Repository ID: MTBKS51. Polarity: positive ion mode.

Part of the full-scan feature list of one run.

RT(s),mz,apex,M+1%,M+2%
964,624.632,7.9e1,-,-
964,486.380,6.8e1,-,-
964,448.371,6.7e1,-,-
964,617.561,6.0e1,-,-
964,412.364,4.6e1,-,-
964,293.278,4.4e1,-,-
964,408.920,4.2e1,-,-
964,791.575,3.5e1,-,-
964,112.517,3.1e1,-,-
964,716.700,3.0e1,-,-
964,423.355,1.2e2,-,-
964,608.598,1.1e2,-,-
964,681.445,9.9e1,-,-
964,567.554,8.0e1,-,-
964,662.635,7.8e1,-,-
964,637.645,4.3e1,-,-
964,456.434,4.3e1,-,-
964,359.234,3.9e1,-,-
964,570.583,3.8e1,-,-
965,503.415,1.3e2,-,-
965,523.484,1.2e2,-,-
965,702.539,1.1e2,-,-
965,451.388,1.1e2,-,-
965,513.405,1.0e2,-,-
965,466.403,1.0e2,-,-
965,610.611,8.4e1,-,-
965,554.432,7.8e1,-,-
965,644.490,6.4e1,-,-
965,631.588,6.3e1,-,-
965,182.959,6.2e1,-,-
965,431.326,5.4e1,-,-
965,102.089,4.7e1,-,-
965,682.433,4.7e1,-,-
965,508.465,1.3e2,-,-
965,604.560,1.3e2,-,-
965,615.494,1.2e2,-,-
965,499.392,1.0e2,-,-
965,568.464,8.5e1,-,-
965,575.523,8.3e1,-,-
965,662.645,7.9e1,-,-
